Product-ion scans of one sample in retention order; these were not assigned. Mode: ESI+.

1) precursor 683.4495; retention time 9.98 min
168.9938 (1), 171.1027 (2), 251.1318 (1), 277.2184 (2), 315.1904 (2), 316.1955 (2), 317.2040 (3), 319.1412 (2), 333.1808 (2), 333.2040 (2), 334.2122 (2), 347.1843 (1), 349.1995 (10), 372.2207 (3), 374.2364 (1), 389.2146 (3), 392.2541 (2), 395.1962 (2), 405.2219 (4), 635.2523 (2), 649.2258 (2), 650.3078 (2), 679.4207 (3), 680.4224 (19), 680.4814 (5), 681.3726 (3), 681.4313 (34), 683.4512 (100)

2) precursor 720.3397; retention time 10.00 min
107.0861 (5), 137.0969 (4), 446.2107 (7), 474.1891 (5), 475.2213 (4), 517.2452 (9), 518.2514 (5), 519.2552 (4), 531.2638 (5), 532.2709 (10), 545.2463 (14), 546.2435 (10), 548.2279 (5), 560.2654 (27), 561.2766 (9), 576.2563 (5), 590.2764 (6), 633.3269 (12), 633.3795 (4), 634.2930 (5), 635.3408 (5), 646.3065 (11), 647.3060 (7), 661.3251 (79), 662.3317 (32), 663.3389 (14), 718.4842 (4), 720.3392 (100)

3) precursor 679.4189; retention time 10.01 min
133.1093 (3), 151.0723 (3), 211.1293 (3), 217.0978 (3), 267.1994 (3), 281.1799 (3), 315.1957 (13), 331.1169 (3), 331.1903 (5), 333.2017 (4), 343.1768 (3), 349.1984 (4), 371.2167 (7), 373.2296 (3), 387.2149 (5), 415.2053 (3), 481.2072 (2), 492.7641 (4), 497.3188 (2), 508.4830 (2), 577.3909 (3), 583.2729 (4), 640.8572 (2), 676.1423 (3), 677.0679 (2), 677.4293 (4), 677.5121 (3), 679.4207 (100)

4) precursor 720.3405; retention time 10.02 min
95.0870 (14), 129.0548 (9), 148.9986 (9), 173.1317 (12), 262.1050 (8), 317.2002 (10), 323.1446 (8), 347.1512 (7), 403.2794 (15), 437.1577 (9), 446.2007 (16), 450.2377 (8), 474.1896 (7), 488.2350 (9), 492.2661 (12), 495.4023 (7), 517.2201 (7), 545.2383 (20), 546.2510 (19), 560.2695 (18), 561.2729 (7), 590.2847 (7), 633.3042 (10), 661.3292 (61), 662.3267 (64), 663.3094 (12), 663.3636 (11), 720.3392 (100)

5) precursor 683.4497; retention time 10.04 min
95.0850 (3), 193.1234 (4), 211.1340 (3), 221.1172 (3), 235.1299 (3), 268.1317 (3), 313.2707 (4), 315.1876 (2), 317.2092 (7), 333.2082 (4), 335.2206 (5), 336.2393 (2), 350.2022 (4), 373.2354 (7), 375.2446 (3), 391.2401 (3), 492.2888 (3), 523.4061 (5), 563.2414 (3), 597.4011 (3), 621.3406 (3), 679.4151 (3), 680.4210 (12), 680.4800 (4), 681.2895 (4), 681.3610 (10), 681.4220 (11), 683.4485 (100)

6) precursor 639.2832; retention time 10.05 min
181.0906 (31), 196.1125 (24), 266.1516 (19), 267.1653 (14), 284.1663 (14), 291.1901 (13), 335.2669 (10), 365.2262 (9), 383.3123 (13), 411.1064 (10), 421.2015 (9), 423.2144 (15), 436.1891 (11), 437.2337 (13), 465.2277 (30), 466.2333 (15), 473.2346 (8), 559.2743 (12), 566.2522 (100), 567.2443 (19), 568.2557 (9), 576.2768 (9), 619.2836 (9), 625.4493 (27), 636.2864 (11), 637.3009 (39), 637.4019 (8), 639.2837 (82)

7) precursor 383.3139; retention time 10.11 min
111.0448 (2), 161.0842 (2), 165.0661 (3), 169.1248 (1), 181.0544 (3), 189.0885 (1), 197.0750 (2), 199.8781 (2), 205.1954 (2), 207.0977 (1), 213.0546 (1), 213.1664 (2), 215.0349 (2), 245.0777 (1), 257.0822 (3), 271.1306 (2), 279.0909 (1), 286.2874 (1), 290.1239 (2), 313.1416 (11), 313.2052 (1), 314.1629 (2), 335.0650 (2), 347.1559 (2), 351.0830 (1), 374.7766 (2), 381.3031 (6), 383.3143 (100)

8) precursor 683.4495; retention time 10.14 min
299.2057 (2), 313.1800 (11), 314.1816 (2), 317.2141 (5), 331.1880 (11), 332.1972 (2), 349.1526 (2), 349.1981 (6), 350.2011 (3), 351.2179 (2), 369.2030 (4), 373.2350 (3), 387.2133 (7), 389.2243 (3), 405.2245 (4), 407.2377 (2), 512.2819 (1), 561.2138 (2), 575.2672 (2), 613.3772 (1), 641.3035 (2), 642.3060 (2), 663.4244 (10), 664.4352 (4), 679.4279 (2), 680.4259 (2), 681.4333 (100), 683.4462 (69)

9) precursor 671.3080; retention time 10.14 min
133.1031 (5), 389.1689 (3), 407.1487 (3), 421.2018 (3), 437.1997 (6), 466.2020 (3), 477.2320 (3), 479.2521 (4), 480.2287 (6), 481.2226 (11), 481.2649 (3), 482.2220 (4), 483.2781 (4), 498.2663 (4), 510.2626 (3), 523.2432 (5), 524.2350 (8), 525.2713 (3), 553.2640 (4), 625.2615 (18), 626.2695 (9), 627.3143 (23), 628.3193 (9), 667.4505 (41), 668.3989 (4), 668.4616 (100), 668.6230 (3), 669.4630 (36)

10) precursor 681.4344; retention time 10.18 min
189.1196 (4), 225.1370 (4), 236.1518 (4), 251.1200 (4), 313.1735 (5), 317.2117 (6), 331.1814 (10), 332.1861 (5), 349.2018 (21), 350.2024 (5), 351.2102 (4), 387.2259 (4), 405.2163 (8), 419.1317 (4), 447.2548 (3), 459.1871 (3), 474.2104 (3), 476.1989 (3), 563.3024 (3), 575.2601 (12), 576.2795 (7), 635.2881 (19), 636.2917 (10), 637.2896 (4), 641.3019 (5), 663.4420 (4), 679.4171 (14), 681.4338 (100)

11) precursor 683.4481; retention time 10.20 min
225.1349 (5), 335.2617 (5), 349.1989 (12), 361.1584 (5), 366.1249 (5), 373.2397 (6), 418.1812 (6), 443.1845 (5), 457.1666 (8), 459.2103 (7), 462.2170 (6), 487.2117 (5), 502.2004 (5), 507.3942 (4), 512.2769 (6), 534.2332 (8), 547.2389 (7), 575.2631 (48), 576.2701 (30), 577.2699 (5), 635.2894 (100), 636.2888 (34), 637.2993 (11), 641.3041 (8), 642.3000 (9), 681.3291 (16), 681.4367 (41), 683.4519 (82)

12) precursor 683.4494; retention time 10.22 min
235.1342 (6), 269.1686 (13), 293.2241 (6), 313.2761 (8), 317.2111 (6), 336.2611 (7), 349.1968 (14), 350.2045 (6), 385.1955 (6), 387.2122 (7), 405.2321 (7), 501.2277 (6), 507.4127 (6), 512.2762 (7), 575.2758 (16), 576.2675 (10), 577.2651 (11), 578.4189 (5), 603.2618 (9), 635.2835 (29), 636.3000 (14), 637.2925 (7), 641.2944 (6), 650.3099 (9), 680.4221 (11), 681.3278 (9), 681.4402 (49), 683.4510 (100)

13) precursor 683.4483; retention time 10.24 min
80.9489 (2), 169.8965 (2), 195.1374 (2), 232.2633 (2), 236.1369 (2), 237.0913 (2), 256.0995 (2), 267.1260 (2), 269.1805 (7), 335.2546 (5), 349.2003 (24), 350.2018 (3), 373.2381 (3), 405.2298 (5), 407.2309 (2), 507.4015 (6), 554.9820 (2), 561.2350 (2), 570.3903 (2), 575.2652 (2), 635.3135 (3), 649.3070 (3), 650.3110 (3), 680.4165 (3), 681.2759 (2), 681.3265 (8), 681.4357 (21), 683.4510 (100)

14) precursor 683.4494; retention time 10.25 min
79.0612 (1), 133.0995 (1), 145.0997 (1), 160.8819 (1), 173.1334 (1), 221.1171 (1), 229.0889 (3), 232.7950 (1), 277.1356 (1), 281.1718 (2), 311.0454 (1), 323.1473 (1), 325.1351 (1), 335.2596 (2), 349.2001 (32), 350.2032 (4), 373.2751 (1), 387.2209 (2), 388.2132 (1), 405.2241 (5), 406.2318 (2), 559.4803 (1), 571.3617 (1), 613.2395 (1), 613.3809 (1), 681.3276 (1), 681.4355 (6), 683.4485 (100)

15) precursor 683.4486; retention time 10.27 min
79.0557 (1), 131.0007 (1), 137.0572 (1), 221.1584 (1), 229.0864 (3), 230.0930 (1), 259.0952 (1), 315.1972 (1), 329.1698 (1), 335.2606 (3), 336.2690 (1), 349.1980 (31), 350.2017 (5), 363.1691 (1), 378.2852 (1), 389.2251 (1), 403.1856 (1), 405.2237 (6), 406.2314 (2), 553.2072 (1), 555.3633 (1), 569.3786 (2), 609.3228 (1), 613.2489 (1), 641.2433 (1), 680.4385 (1), 681.4338 (5), 683.4490 (100)

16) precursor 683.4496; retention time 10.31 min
117.0919 (1), 119.0858 (1), 135.1209 (1), 137.0572 (2), 259.0939 (2), 274.2143 (2), 307.1510 (1), 314.1433 (1), 316.1895 (1), 317.2048 (3), 324.1509 (1), 335.2188 (2), 335.2606 (2), 349.2003 (28), 350.2009 (7), 351.2114 (2), 389.2213 (2), 405.2278 (13), 406.2308 (4), 425.2159 (1), 515.2109 (2), 555.3680 (3), 559.4749 (2), 575.2653 (1), 635.2758 (2), 681.3335 (1), 681.4368 (12), 683.4506 (100)

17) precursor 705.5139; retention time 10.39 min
86.1042 (1), 88.0442 (1), 145.0627 (2), 157.0887 (2), 182.9587 (1), 212.1046 (1), 221.1176 (1), 300.0162 (1), 302.2593 (1), 329.1772 (1), 331.0598 (1), 335.2524 (2), 339.2469 (1), 343.2137 (1), 382.2374 (1), 385.2721 (1), 399.0984 (1), 422.7390 (1), 523.3998 (1), 575.4941 (2), 576.5071 (2), 577.5093 (2), 609.2720 (1), 645.4777 (1), 703.3825 (1), 703.4962 (2), 703.5812 (1), 705.5132 (100)

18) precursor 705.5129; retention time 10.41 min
125.0376 (8), 140.0617 (7), 183.1170 (8), 245.2285 (12), 269.1391 (9), 282.2761 (11), 286.1709 (7), 299.0878 (9), 325.1638 (12), 421.2467 (8), 421.2759 (8), 424.3743 (7), 426.1596 (8), 429.2190 (11), 461.2286 (8), 485.1903 (10), 492.2711 (8), 575.5070 (7), 576.5110 (44), 577.5024 (10), 595.2564 (8), 634.5042 (10), 647.3402 (9), 703.3041 (8), 703.4043 (11), 703.4833 (12), 703.5378 (13), 705.5104 (100)

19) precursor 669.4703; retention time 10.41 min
123.0433 (4), 138.9283 (4), 159.1202 (5), 185.1108 (4), 226.9928 (4), 243.1720 (5), 259.0905 (6), 275.1716 (4), 317.2136 (4), 319.2299 (6), 336.2620 (5), 345.2467 (4), 349.1471 (8), 373.2320 (10), 375.2540 (7), 409.2619 (4), 411.1101 (6), 413.2107 (5), 457.2185 (4), 537.2628 (4), 566.2806 (7), 566.3151 (4), 636.2617 (5), 649.3060 (4), 666.4423 (15), 667.3118 (19), 667.4474 (8), 669.4700 (100)

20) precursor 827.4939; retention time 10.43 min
175.1503 (2), 184.0739 (4), 187.1523 (2), 193.0937 (2), 243.0859 (3), 244.0881 (2), 249.0821 (3), 313.1712 (2), 374.1900 (2), 429.1703 (4), 451.1948 (2), 519.2877 (8), 520.3011 (3), 521.2726 (3), 521.3110 (5), 531.2584 (5), 549.2662 (3), 551.2719 (2), 591.3153 (2), 705.4166 (2), 729.4121 (6), 730.4180 (3), 745.5481 (2), 809.4871 (9), 810.4847 (7), 825.3539 (2), 825.5002 (3), 827.4933 (100)

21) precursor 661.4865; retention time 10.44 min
97.0650 (3), 123.0790 (4), 131.0862 (4), 161.1332 (3), 170.1070 (3), 199.1386 (3), 221.8037 (4), 261.1636 (4), 270.1768 (4), 275.1911 (4), 315.2030 (5), 316.1973 (3), 335.2693 (4), 349.1417 (4), 371.2175 (6), 395.2747 (4), 434.2839 (4), 450.2098 (4), 459.2426 (3), 462.2352 (3), 506.3431 (3), 510.1429 (6), 563.3871 (5), 566.2954 (4), 581.3541 (3), 589.3727 (4), 658.2737 (7), 661.4877 (100)

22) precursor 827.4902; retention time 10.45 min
95.0401 (4), 124.0828 (3), 135.1195 (4), 145.1060 (3), 183.0669 (3), 184.0761 (6), 227.1305 (3), 237.1144 (4), 238.0662 (3), 259.0932 (3), 313.1686 (3), 313.2694 (8), 335.2587 (7), 401.2082 (3), 437.2303 (4), 519.2894 (11), 531.2513 (3), 549.2722 (10), 587.4673 (6), 591.2635 (3), 606.3263 (3), 691.3990 (3), 729.4178 (9), 743.4185 (3), 758.4166 (3), 809.4721 (17), 811.5117 (3), 827.4940 (100)

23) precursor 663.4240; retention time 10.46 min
117.0742 (2), 119.0858 (2), 131.0846 (2), 192.0409 (2), 215.1426 (2), 226.1457 (2), 239.0876 (2), 307.1510 (2), 315.1907 (18), 317.2191 (2), 331.1849 (3), 353.2417 (2), 359.0886 (2), 371.2155 (19), 372.2258 (7), 421.2047 (3), 446.2410 (2), 448.3165 (2), 534.3563 (2), 563.1907 (2), 596.0040 (2), 619.7847 (2), 620.4432 (2), 648.6992 (2), 660.6318 (2), 661.4833 (6), 661.8101 (2), 663.4225 (100)

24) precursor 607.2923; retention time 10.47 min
81.0696 (5), 131.0878 (8), 145.0991 (11), 227.1262 (5), 258.1923 (6), 275.2018 (8), 276.2002 (5), 313.2745 (13), 349.1399 (8), 349.2408 (8), 360.1357 (5), 419.1827 (6), 420.2265 (6), 431.2209 (5), 433.2120 (8), 447.2194 (11), 448.2264 (5), 461.2300 (7), 463.2603 (6), 533.2573 (6), 535.2748 (5), 563.3069 (100), 564.3029 (44), 565.3151 (9), 586.4192 (5), 587.4691 (24), 588.4719 (7), 607.2896 (50)

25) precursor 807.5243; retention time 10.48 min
85.0286 (2), 133.0830 (2), 173.1364 (2), 184.0712 (2), 199.1444 (2), 247.0760 (1), 261.2187 (1), 284.2888 (2), 333.2011 (6), 335.2552 (2), 337.2731 (2), 347.2506 (1), 360.3279 (1), 396.2389 (1), 465.2053 (4), 496.1737 (2), 497.3107 (13), 498.3166 (1), 551.2878 (7), 552.2894 (3), 627.4794 (2), 721.4509 (3), 722.4650 (3), 762.4797 (1), 789.5165 (2), 803.4943 (2), 805.7293 (2), 807.5227 (100)

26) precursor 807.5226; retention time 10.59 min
140.0811 (4), 150.1095 (5), 161.8409 (6), 173.1305 (5), 184.0786 (10), 205.0946 (5), 253.2551 (4), 291.1834 (4), 333.2006 (6), 341.1556 (5), 349.2421 (5), 465.3606 (5), 481.3707 (5), 495.2261 (4), 497.3134 (8), 519.2909 (18), 533.2641 (6), 534.2972 (4), 551.2808 (17), 552.2869 (4), 669.4302 (5), 721.5876 (5), 792.5192 (4), 804.3720 (7), 805.3989 (6), 805.6031 (4), 805.6881 (4), 807.5194 (100)

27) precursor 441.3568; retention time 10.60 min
116.0706 (3), 123.0406 (4), 125.0937 (3), 135.1170 (2), 137.0941 (3), 139.0758 (2), 139.1126 (2), 141.0964 (2), 151.1459 (2), 155.0135 (2), 160.9720 (2), 187.1418 (3), 191.1882 (2), 211.0584 (2), 247.2059 (2), 249.2808 (3), 252.1272 (3), 260.0374 (2), 298.7846 (2), 303.0717 (2), 304.0076 (2), 304.9001 (3), 385.3075 (2), 412.7878 (2), 425.3492 (3), 439.2469 (48), 439.3630 (5), 441.3589 (100)

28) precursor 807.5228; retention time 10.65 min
109.0983 (2), 133.1007 (3), 147.0415 (3), 211.1599 (3), 221.0780 (3), 239.2354 (3), 247.1722 (2), 273.1708 (3), 294.1230 (3), 332.1879 (3), 333.2133 (4), 334.2130 (3), 347.1701 (3), 348.2212 (3), 359.1216 (3), 439.1888 (3), 481.1383 (3), 497.3110 (5), 498.3098 (3), 551.2204 (3), 551.2718 (5), 552.2798 (2), 592.3197 (3), 649.2960 (2), 709.4445 (5), 793.4847 (3), 805.4955 (3), 807.5215 (100)

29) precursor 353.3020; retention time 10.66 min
75.0261 (6), 84.9604 (5), 91.1170 (6), 95.0885 (5), 101.0412 (5), 103.0564 (4), 111.1170 (6), 117.0726 (6), 123.0779 (6), 127.1203 (5), 147.0827 (8), 159.9586 (5), 177.0914 (4), 180.0879 (4), 218.1964 (4), 224.0657 (4), 235.1103 (7), 262.2283 (5), 287.8871 (5), 291.1638 (6), 301.2443 (4), 312.1462 (5), 313.2975 (10), 331.3070 (11), 333.3115 (5), 351.1709 (8), 351.2108 (4), 353.3021 (100)

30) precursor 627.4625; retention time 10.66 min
95.0867 (20), 97.0659 (23), 144.0957 (19), 147.1181 (37), 157.1010 (27), 161.1323 (24), 171.1170 (23), 172.1125 (20), 175.1501 (20), 229.1942 (16), 275.1970 (32), 291.1969 (21), 333.2469 (19), 335.2589 (27), 336.2576 (17), 349.2392 (35), 350.2123 (19), 434.2096 (21), 513.3995 (22), 515.3735 (19), 516.3791 (39), 555.4019 (21), 609.4570 (52), 610.4576 (41), 624.4010 (19), 625.2969 (29), 625.4159 (26), 627.4540 (100)

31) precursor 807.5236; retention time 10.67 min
107.0838 (2), 133.1065 (2), 153.0283 (2), 175.1190 (2), 253.1487 (2), 263.1343 (2), 313.2730 (3), 321.2185 (2), 327.1629 (2), 333.2079 (2), 455.7033 (2), 474.2182 (2), 481.2704 (2), 484.3432 (2), 497.3076 (4), 498.3041 (4), 551.2802 (11), 552.2956 (3), 553.2574 (3), 627.4520 (3), 631.4958 (2), 668.4590 (2), 671.2847 (2), 709.4602 (2), 790.7645 (2), 793.5502 (2), 804.6699 (2), 807.5225 (100)

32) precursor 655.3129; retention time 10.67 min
209.0747 (7), 352.1799 (8), 367.1862 (9), 392.1869 (10), 410.2137 (10), 411.2178 (9), 434.2282 (8), 438.2074 (10), 477.2172 (10), 478.2369 (8), 497.2463 (7), 512.2693 (11), 513.2761 (9), 539.2612 (7), 540.2864 (9), 569.3163 (14), 577.2931 (12), 578.2789 (23), 611.3177 (9), 612.2928 (36), 613.2990 (68), 614.3064 (32), 615.3204 (11), 623.3077 (9), 651.3163 (11), 652.3134 (62), 653.4333 (8), 655.3115 (100)

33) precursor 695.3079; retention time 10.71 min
148.9981 (7), 345.8977 (7), 419.2230 (9), 431.1482 (7), 441.3818 (7), 443.1852 (7), 458.7739 (7), 460.2212 (10), 478.2439 (7), 479.2070 (11), 491.2072 (7), 507.2427 (14), 508.2346 (8), 551.2682 (7), 571.2480 (7), 589.2498 (9), 607.2453 (7), 608.3025 (38), 609.3036 (18), 621.2617 (10), 635.2843 (14), 636.2825 (8), 649.2724 (17), 651.2912 (9), 652.2953 (10), 691.5410 (9), 692.5041 (14), 695.3085 (100)

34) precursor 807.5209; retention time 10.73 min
139.1035 (2), 161.0559 (2), 179.0648 (2), 184.0732 (2), 313.2759 (3), 314.2839 (2), 325.2271 (2), 329.2137 (2), 337.2814 (2), 366.2469 (3), 387.2494 (2), 409.2748 (2), 453.1362 (2), 459.2354 (2), 461.1824 (2), 491.1895 (2), 497.2723 (2), 497.3124 (11), 498.2995 (5), 547.4104 (2), 551.2778 (12), 580.8596 (3), 656.1765 (2), 666.5098 (2), 695.3586 (2), 804.5094 (2), 805.5371 (2), 807.5206 (100)

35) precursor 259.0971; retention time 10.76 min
128.0608 (1), 145.0596 (1), 153.0703 (1), 161.0616 (2), 171.0813 (1), 173.0616 (1), 177.0539 (1), 184.0532 (1), 189.0562 (6), 190.0559 (1), 201.0562 (4), 202.0211 (1), 205.0512 (5), 206.0526 (1), 213.0568 (2), 215.0698 (1), 217.0477 (3), 217.0838 (2), 226.0622 (2), 227.0723 (6), 228.0739 (1), 229.0507 (18), 229.0874 (1), 230.0546 (3), 231.1095 (1), 243.0637 (3), 244.0697 (2), 259.0972 (100)

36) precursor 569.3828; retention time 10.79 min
153.0080 (10), 159.0444 (14), 173.1317 (14), 176.1057 (10), 188.1172 (11), 191.1384 (10), 202.1788 (11), 233.1130 (10), 243.1793 (18), 285.2220 (14), 295.1905 (12), 299.1286 (10), 309.2234 (10), 310.3120 (11), 312.3146 (10), 370.2658 (11), 393.2928 (11), 423.2265 (12), 431.1957 (12), 451.2055 (13), 500.4591 (10), 536.6400 (11), 565.0351 (14), 567.0444 (21), 567.2754 (11), 567.3201 (12), 567.3774 (13), 569.3851 (100)

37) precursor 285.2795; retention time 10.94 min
79.0542 (11), 81.0695 (14), 85.1029 (10), 89.0589 (11), 93.0704 (15), 101.0607 (18), 103.0759 (20), 111.0753 (9), 113.0643 (12), 115.9636 (11), 117.0893 (11), 123.0420 (10), 139.1119 (12), 145.1082 (9), 149.0927 (13), 163.0477 (8), 187.1655 (10), 205.1917 (13), 229.0848 (8), 234.1537 (9), 237.2190 (10), 243.8856 (8), 253.0832 (9), 261.8822 (11), 263.8884 (14), 281.8958 (8), 282.0627 (9), 285.2827 (100)

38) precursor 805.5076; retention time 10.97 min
81.0709 (4), 95.0868 (3), 166.0823 (3), 183.1176 (3), 184.0726 (3), 185.0418 (3), 203.0540 (3), 221.0561 (3), 227.1323 (5), 283.0931 (3), 293.1771 (3), 335.2714 (3), 351.2515 (7), 379.0161 (3), 484.3880 (3), 497.3107 (16), 508.1906 (3), 549.2735 (8), 550.2714 (4), 658.2702 (3), 667.4485 (6), 682.6358 (3), 734.5210 (6), 735.5304 (3), 736.5243 (4), 801.4387 (3), 801.5120 (3), 805.5103 (100)

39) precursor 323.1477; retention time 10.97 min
123.1098 (5), 129.0739 (4), 167.1841 (7), 169.1587 (5), 197.0596 (5), 199.0717 (5), 201.0097 (6), 201.1647 (5), 209.0837 (5), 214.0599 (5), 233.9758 (5), 235.1432 (7), 239.0746 (15), 253.0826 (4), 271.1030 (8), 272.8641 (5), 279.9076 (4), 279.9851 (5), 281.0863 (23), 282.0791 (10), 284.9106 (4), 289.6836 (6), 297.1160 (8), 299.0831 (4), 301.6959 (6), 304.1299 (5), 305.0911 (5), 323.1495 (100)

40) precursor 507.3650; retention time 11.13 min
85.0999 (13), 123.0430 (15), 123.0816 (20), 140.8933 (14), 147.1179 (11), 181.0806 (25), 205.1244 (14), 213.1016 (17), 220.9680 (13), 230.1394 (12), 232.1266 (18), 270.0900 (12), 276.1515 (16), 281.0793 (25), 284.0731 (14), 285.1104 (13), 288.9233 (11), 319.1308 (12), 327.1574 (11), 333.2444 (13), 349.2011 (13), 351.2478 (18), 353.2483 (12), 421.2661 (15), 465.3477 (13), 504.4297 (13), 505.3710 (26), 507.3646 (100)

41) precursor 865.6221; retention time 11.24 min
101.0622 (3), 137.0542 (3), 203.0456 (4), 205.1280 (4), 221.1154 (4), 260.0569 (3), 289.1350 (3), 293.1803 (4), 303.1132 (4), 369.2182 (4), 411.3395 (4), 432.1885 (5), 460.3444 (3), 465.2312 (3), 479.3470 (3), 481.3244 (3), 481.3691 (5), 561.2850 (5), 621.3109 (3), 622.3232 (4), 643.3041 (15), 643.4570 (6), 644.2969 (6), 646.3187 (5), 699.2076 (3), 831.3725 (3), 863.6357 (4), 865.6232 (100)

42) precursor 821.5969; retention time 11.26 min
93.0681 (1), 121.0619 (1), 124.0774 (1), 173.0071 (1), 181.0843 (1), 184.0732 (3), 196.1078 (1), 211.0960 (1), 243.2126 (1), 263.0569 (1), 293.0444 (1), 355.1729 (1), 356.1673 (1), 421.0972 (1), 483.3526 (2), 485.3668 (5), 525.2954 (1), 548.2354 (1), 571.5259 (1), 661.2465 (1), 672.3022 (1), 805.3943 (1), 817.4692 (1), 817.5563 (2), 818.6796 (2), 819.3915 (1), 819.5698 (3), 821.5973 (100)

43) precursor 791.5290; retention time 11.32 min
123.0403 (2), 125.0975 (1), 135.1179 (3), 149.0572 (2), 149.1351 (2), 159.1150 (2), 194.9995 (2), 281.1797 (1), 310.1428 (1), 313.2715 (2), 317.2147 (2), 337.2709 (7), 341.3052 (2), 455.3424 (2), 497.3105 (7), 498.3119 (5), 517.2676 (1), 535.2867 (13), 536.2947 (1), 569.3236 (2), 570.3287 (3), 590.4876 (2), 625.4424 (2), 693.4528 (2), 787.5353 (2), 787.5817 (1), 789.5483 (2), 791.5246 (100)

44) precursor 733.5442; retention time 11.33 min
95.0440 (1), 97.0680 (1), 119.0856 (1), 121.1010 (1), 152.0727 (1), 191.0095 (1), 203.1404 (1), 223.1118 (1), 273.1450 (1), 273.1904 (1), 309.1652 (1), 323.1431 (1), 343.2309 (1), 393.2923 (1), 403.1829 (1), 423.1875 (1), 476.4090 (1), 578.8095 (1), 588.4905 (1), 606.5940 (1), 611.4760 (1), 612.5350 (1), 671.4949 (1), 699.9917 (1), 730.5236 (1), 730.6334 (1), 731.5583 (1), 733.5462 (100)

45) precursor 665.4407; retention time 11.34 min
81.0678 (3), 110.1072 (3), 185.1364 (3), 329.1693 (3), 331.1883 (8), 332.1883 (4), 333.2016 (12), 334.2154 (4), 335.2220 (6), 335.2681 (4), 337.2735 (4), 387.2138 (4), 389.2330 (4), 390.2398 (4), 423.1939 (3), 438.2364 (3), 465.2293 (4), 492.2183 (3), 492.2510 (3), 493.2585 (3), 538.5250 (4), 594.2836 (14), 595.2792 (5), 620.2906 (3), 662.4840 (4), 663.3024 (5), 663.4622 (6), 665.4403 (100)

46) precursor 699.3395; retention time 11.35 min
407.2288 (7), 423.2187 (15), 451.2490 (10), 461.2330 (8), 509.2554 (20), 510.2557 (9), 522.2606 (9), 523.2716 (12), 524.2795 (11), 525.2833 (30), 526.2902 (8), 536.2763 (7), 551.2628 (21), 552.2695 (15), 553.2761 (10), 571.4640 (7), 573.4793 (12), 575.5048 (33), 576.5081 (13), 609.2985 (11), 625.3090 (15), 626.3011 (20), 627.3116 (7), 653.2959 (100), 654.3013 (46), 655.3544 (43), 656.3550 (24), 699.3398 (67)

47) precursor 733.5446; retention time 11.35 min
85.1021 (2), 101.0955 (2), 129.1486 (2), 137.0944 (2), 138.0573 (3), 151.0802 (3), 155.0879 (2), 168.1545 (3), 198.9986 (2), 216.9276 (2), 236.1482 (2), 333.1930 (3), 347.1679 (3), 407.1621 (2), 457.3396 (2), 459.3845 (3), 560.2731 (3), 604.5519 (4), 632.2584 (2), 668.0573 (2), 669.4650 (3), 670.4700 (4), 685.2863 (3), 719.5129 (3), 731.3087 (3), 731.4180 (3), 731.5390 (4), 733.5393 (100)

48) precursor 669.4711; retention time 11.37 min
83.0849 (2), 89.0612 (1), 123.1186 (2), 133.0872 (1), 315.1989 (1), 333.1618 (1), 333.2057 (23), 334.2093 (5), 335.2144 (2), 337.2758 (5), 349.1430 (2), 389.1901 (2), 389.2310 (14), 390.2363 (3), 391.2424 (1), 436.1918 (3), 436.2324 (2), 451.2108 (2), 466.2350 (2), 493.2175 (2), 583.4005 (3), 584.3926 (2), 594.2846 (4), 604.2808 (1), 666.4390 (4), 667.3154 (13), 667.4489 (4), 669.4702 (100)

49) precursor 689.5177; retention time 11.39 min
80.9490 (3), 109.0303 (2), 124.8490 (3), 149.0976 (2), 175.1328 (2), 181.0529 (2), 193.0915 (2), 241.1154 (2), 293.1780 (3), 295.1553 (2), 297.1407 (3), 349.1394 (5), 357.1579 (2), 377.2608 (2), 390.2717 (2), 419.3129 (4), 425.3098 (3), 437.2335 (2), 442.2608 (3), 445.4148 (2), 563.4287 (3), 661.3658 (2), 675.5984 (3), 687.3566 (6), 687.4076 (3), 687.4815 (11), 687.5482 (5), 689.5135 (100)

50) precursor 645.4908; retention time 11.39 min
111.0845 (1), 123.1171 (1), 144.0762 (1), 153.0079 (1), 165.1255 (1), 212.0961 (1), 247.2102 (1), 250.1520 (1), 253.1117 (1), 306.8886 (1), 314.1534 (1), 322.1762 (1), 331.1730 (1), 335.2569 (1), 342.1573 (1), 405.2997 (1), 417.1575 (1), 439.2343 (1), 545.3896 (1), 587.3954 (1), 597.2672 (1), 603.8016 (1), 629.4866 (1), 643.1276 (1), 643.2015 (1), 643.2890 (51), 643.4588 (3), 645.4919 (100)

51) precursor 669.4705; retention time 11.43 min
109.0999 (2), 133.1004 (3), 157.0484 (2), 251.1254 (1), 331.1863 (3), 332.1915 (2), 333.2045 (19), 335.2180 (12), 337.2308 (2), 337.2716 (4), 351.2532 (3), 360.3242 (2), 388.2253 (2), 389.2340 (4), 390.2303 (2), 391.2434 (10), 411.1035 (3), 490.2202 (2), 522.4485 (1), 655.3299 (1), 661.5260 (1), 665.4521 (4), 666.3793 (2), 666.4401 (32), 667.2901 (2), 667.3219 (2), 667.4549 (19), 669.4690 (100)

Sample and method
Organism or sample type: Citrus sinensis
Acquired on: maXis 4G
Preparation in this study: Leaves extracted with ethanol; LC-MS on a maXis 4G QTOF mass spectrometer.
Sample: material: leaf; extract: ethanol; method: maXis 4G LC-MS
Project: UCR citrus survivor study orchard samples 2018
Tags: citrus, greening, HLB, leaf, orchard, florida
